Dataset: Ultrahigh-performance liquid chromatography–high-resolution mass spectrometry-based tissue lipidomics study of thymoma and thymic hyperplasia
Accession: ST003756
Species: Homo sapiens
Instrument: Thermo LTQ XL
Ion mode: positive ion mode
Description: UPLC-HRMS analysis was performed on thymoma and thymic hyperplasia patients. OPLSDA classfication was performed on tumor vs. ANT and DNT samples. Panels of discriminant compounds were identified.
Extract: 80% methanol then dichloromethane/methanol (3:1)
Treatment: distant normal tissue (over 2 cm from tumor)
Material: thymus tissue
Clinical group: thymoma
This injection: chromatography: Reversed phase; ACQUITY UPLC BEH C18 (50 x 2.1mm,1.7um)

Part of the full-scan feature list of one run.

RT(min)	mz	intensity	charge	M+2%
16.22	802.763	6.2e4	1	14
16.22	847.821	4.6e4	1	15
16.22	858.751	1.3e4	-	-
16.23	778.691	9.7e4	1	-
16.23	806.721	6.9e4	1	10
16.23	894.808	2.4e4	-	-
16.23	922.840	1.9e4	1	-
16.25	324.216	6.0e4	-	-
16.25	804.706	5.3e4	1	-
16.25	832.737	2.9e4	1	16
16.25	857.815	1.9e4	1	15
16.25	856.736	1.7e4	1	-
16.25	948.856	1.1e4	1	-
16.25	430.407	9.2e3	-	-
16.27	882.751	1.7e4	1	-
16.27	884.769	1.1e4	1	-
16.27	910.784	9.8e3	-	-
16.27	218.138	7.2e3	-	-
16.28	948.799	8.7e4	1	19
16.28	946.783	8.4e4	-	-
16.28	974.814	3.0e4	1	-
16.28	125.107	1.6e4	-	-
16.28	830.721	1.6e4	-	-
16.30	883.830	1.5e4	1	-
16.32	823.676	2.5e4	1	11
16.32	797.660	1.5e4	1	-
16.32	839.650	7.9e3	-	-
16.35	849.691	3.2e4	1	16
16.35	865.666	1.1e4	1	-
16.35	621.627	7.3e3	-	-
16.37	759.768	1.4e4	-	-
16.38	891.681	1.6e4	1	-
16.38	870.694	1.0e4	-	-
16.38	845.714	9.6e3	-	-
16.38	820.762	8.0e3	-	-
16.38	872.821	7.9e3	-	-
16.40	831.846	2.2e4	-	-
16.40	196.793	2.0e4	-	-
16.40	897.844	1.6e4	1	-
16.40	1039.836	1.2e4	1	-
